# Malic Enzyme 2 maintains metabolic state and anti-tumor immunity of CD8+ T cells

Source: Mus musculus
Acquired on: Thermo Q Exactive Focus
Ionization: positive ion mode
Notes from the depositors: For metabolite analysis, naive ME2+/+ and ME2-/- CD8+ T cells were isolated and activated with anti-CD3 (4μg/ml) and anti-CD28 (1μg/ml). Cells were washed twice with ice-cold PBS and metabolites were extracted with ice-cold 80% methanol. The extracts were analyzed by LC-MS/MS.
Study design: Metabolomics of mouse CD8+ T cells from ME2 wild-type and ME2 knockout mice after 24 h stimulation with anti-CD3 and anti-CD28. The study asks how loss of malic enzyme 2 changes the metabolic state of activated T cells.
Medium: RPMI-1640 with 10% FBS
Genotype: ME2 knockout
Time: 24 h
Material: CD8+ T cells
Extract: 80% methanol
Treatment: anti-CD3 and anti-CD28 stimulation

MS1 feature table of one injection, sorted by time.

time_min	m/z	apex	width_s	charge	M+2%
15.23	938.006	1.8e6	17	-	-
15.23	720.472	1.5e6	5	-	-
15.23	187.991	1.4e6	6	-	-
15.23	596.476	9.7e5	5	-	-
15.25	602.485	2.3e6	8	-	-
15.25	597.512	2.1e6	9	-	-
15.25	517.981	1.3e6	5	-	-
15.25	486.977	8.2e5	5	-	-
15.27	636.977	2.4e6	6	-	-
15.27	269.994	2.4e6	10	-	-
15.27	900.974	2.1e6	25	-	-
15.27	478.979	2.0e6	15	-	-
15.27	667.488	1.7e6	13	-	-
15.27	457.467	1.7e6	11	-	-
15.27	76.777	1.5e6	19	-	-
15.27	950.989	1.4e6	5	-	-
15.27	708.490	1.3e6	7	-	-
15.27	718.980	1.3e6	5	-	-
15.27	96.331	1.3e6	8	-	-
15.27	682.022	1.1e6	6	-	-
15.27	740.536	7.7e5	2	-	-
15.29	561.483	2.3e6	11	-	-
15.29	748.005	2.3e6	27	-	-
15.29	654.965	2.2e6	23	-	-
15.29	920.464	2.1e6	21	-	-
15.29	684.488	2.1e6	7	-	-
15.29	970.998	1.9e6	9	-	-
15.29	72.221	1.9e6	19	-	-
15.29	554.973	1.6e6	7	-	-
15.29	859.973	1.6e6	5	-	-
15.29	868.985	1.3e6	6	-	-
15.29	745.481	1.3e6	2	-	-
15.29	84.669	1.2e6	7	-	-
15.29	128.752	1.1e6	16	-	-
15.29	81.333	1.0e6	10	-	-
15.29	108.251	1.0e6	19	-	-
15.29	741.981	7.9e5	2	-	-
15.31	490.960	2.5e6	8	-	-
15.31	631.004	2.5e6	11	-	-
15.31	936.960	2.3e6	33	-	-
15.31	972.945	2.2e6	9	-	-
15.31	977.963	2.1e6	9	-	-
15.31	269.013	2.0e6	8	-	-
15.31	884.477	1.8e6	7	-	-
15.31	830.007	1.8e6	9	-	-
15.31	807.492	1.8e6	6	-	-
15.31	510.449	1.7e6	9	-	-
15.31	75.557	1.6e6	26	-	-
15.31	102.780	1.5e6	14	-	-
15.31	959.017	1.5e6	8	-	-
15.31	679.471	1.4e6	5	-	-
15.31	186.960	1.2e6	19	-	-
15.33	612.985	1.7e6	9	-	-
15.33	351.997	1.2e6	6	-	-
15.33	493.007	1.2e6	5	-	-
15.33	739.983	8.8e5	2	-	-
15.35	269.061	2.2e6	6	-	-
15.35	633.454	2.2e6	17	-	-
15.35	575.977	1.4e6	7	-	-
15.35	105.007	1.4e6	5	-	-
15.35	797.459	1.4e6	5	-	-
15.35	739.942	8.5e5	2	-	-
15.35	516.904	8.0e5	5	-	-
15.37	458.945	2.3e6	5	-	-
15.37	540.948	2.0e6	28	-	-
15.37	645.936	1.8e6	6	-	-
15.37	376.942	1.6e6	5	-	-
15.37	212.972	1.4e6	8	-	-
15.37	187.991	1.1e6	5	-	-
15.37	466.980	8.0e5	3	-	-
15.37	390.937	6.6e5	3	-	-
15.37	742.912	4.1e5	2	-	-
15.39	520.920	2.4e6	5	-	-
15.39	668.894	2.2e6	3	-	-
15.39	356.913	1.9e6	5	-	-
15.39	504.888	1.8e6	4	-	-
15.39	422.885	1.8e6	5	-	-
15.39	308.908	1.6e6	4	-	-
15.39	302.974	1.5e6	6	-	-
15.39	308.934	1.4e6	5	-	-
15.39	120.966	9.8e5	5	-	-
15.39	384.977	6.2e5	5	-	-
15.39	743.890	4.0e5	2	-	-
15.39	739.418	2.6e5	3	-	-
15.40	740.779	1.2e5	2	1	10
15.41	168.946	2.3e6	8	-	-
15.41	226.904	2.2e6	11	-	-
15.41	446.846	2.0e6	5	-	-
15.41	144.927	1.8e6	10	-	-
15.41	228.037	1.3e6	8	-	-
15.41	318.900	6.3e5	8	-	-
15.41	462.878	5.9e5	4	-	-
15.41	306.871	3.3e5	23	-	-
15.43	340.882	1.8e6	10	-	-
15.43	266.897	1.3e6	12	-	-
15.43	380.875	1.2e6	10	-	-
15.43	220.971	1.0e6	11	-	-
15.43	332.869	6.6e5	12	-	-
15.43	486.839	5.7e5	7	-	-
15.43	505.974	5.4e5	9	-	-
15.43	286.943	4.5e5	9	-	-
15.43	398.840	4.3e5	8	-	-
15.43	424.864	4.0e5	8	-	-
15.43	529.985	4.0e5	12	-	-
15.43	402.882	3.9e5	7	-	-
15.43	85.076	3.7e5	19	-	-
15.43	482.823	3.5e5	8	-	-
15.43	460.841	3.4e5	8	-	-
15.43	527.956	3.2e5	8	-	-
15.43	326.935	2.8e5	7	-	-
15.43	268.030	2.8e5	8	-	-
15.43	486.865	2.6e5	8	-	-
15.43	310.904	2.5e5	12	-	-
15.43	570.847	2.0e5	7	-	-
15.43	253.924	1.8e5	32	-	-
15.43	592.804	1.7e5	7	-	-
15.43	588.788	1.7e5	7	-	-
15.43	204.993	1.3e5	12	-	-
15.45	508.003	8.0e5	43	-	-
15.45	138.968	6.1e5	129	-	-
15.45	204.940	4.9e5	64	-	-
15.45	484.976	4.8e5	20	-	-
15.45	244.932	3.8e5	65	-	-
15.45	319.895	3.2e5	26	-	-
15.45	217.104	2.6e5	10	-	-
15.45	522.815	2.0e5	8	-	-
15.45	328.853	1.8e5	22	-	-
15.45	425.860	1.8e5	15	-	-
15.45	632.848	1.5e5	9	-	-
15.45	480.822	1.5e5	24	-	-
15.45	438.833	1.3e5	9	-	-
15.45	465.852	1.2e5	12	-	-
15.48	483.992	9.1e5	19	-	-
15.48	262.907	4.5e5	83	-	-
15.48	502.003	2.1e5	22	-	-
15.48	240.916	1.9e5	25	-	-
15.48	396.849	1.5e5	18	-	-
15.48	440.830	1.2e5	25	-	-
15.48	142.026	1.2e5	66	-	-
15.50	374.858	2.3e5	42	-	-
15.50	567.962	1.8e5	14	-	-
15.50	529.973	1.5e5	33	-	-
15.50	350.896	1.4e5	20	-	-
15.52	113.107	3.6e5	43	-	-
15.52	545.980	3.5e5	18	-	-
15.52	222.005	3.3e5	70	-	-
15.52	356.856	2.0e5	25	-	-
15.52	831.920	1.3e5	7	-	-
15.52	141.139	1.2e5	77	-	-
15.53	997.903	6.9e5	9	-	-
15.53	198.989	5.6e5	136	-	-
15.53	998.303	4.9e5	10	-	-
15.53	414.850	1.2e5	22	-	-
15.55	523.998	9.8e5	23	-	-
15.55	997.702	6.2e5	7	1	-
15.55	993.106	5.6e5	10	1	-
15.55	290.884	2.5e5	36	-	-
15.55	87.092	2.3e5	66	-	-
15.55	827.923	2.2e5	8	3	-
15.56	993.707	1.3e6	10	-	-
15.56	993.306	1.2e6	9	1	-
15.56	993.907	1.1e6	10	-	-
15.56	115.123	4.7e5	67	-	-
15.56	998.504	3.3e5	9	-	-
15.56	997.502	2.7e5	9	-	-
15.56	988.915	1.5e5	10	-	-
15.56	282.871	1.3e5	38	-	-
15.56	831.586	1.2e5	5	2	-
15.58	993.506	1.3e6	10	1	-
15.58	998.103	6.2e5	9	-	-
15.58	338.342	4.5e5	43	1	-
15.58	992.711	3.0e5	11	-	-
15.58	828.090	2.6e5	6	2	-
15.58	992.510	2.2e5	9	-	-
15.58	992.310	2.2e5	8	-	-
15.58	992.911	1.8e5	8	-	-
15.58	831.753	1.8e5	6	3	-
15.58	139.123	1.8e5	17	-	-
15.58	311.882	1.6e5	29	-	-
15.58	179.994	1.3e5	126	-	-
15.58	202.886	1.3e5	60	-	-
15.59	988.314	6.5e5	9	-	-
15.59	988.515	5.3e5	7	-	-
15.59	987.712	2.2e5	6	-	-
15.59	242.878	1.7e5	47	-	-
15.59	823.596	1.7e5	6	3	-
15.59	828.424	1.6e5	7	-	-
15.61	988.113	6.9e5	9	-	-
15.61	987.913	4.8e5	9	-	-
15.61	988.715	3.0e5	11	-	-
15.61	308.886	2.4e5	52	-	-
15.61	823.429	1.7e5	6	3	-
15.61	326.852	1.6e5	69	-	-
15.61	563.978	1.3e5	24	-	-
15.61	90.526	1.3e5	35	-	-
15.62	245.197	3.1e5	13	-	-
15.62	98.096	1.5e5	98	-	-
15.64	308.091	1.3e5	88	-	-
15.67	271.890	1.7e5	46	-	-
15.67	228.196	1.3e5	74	-	-
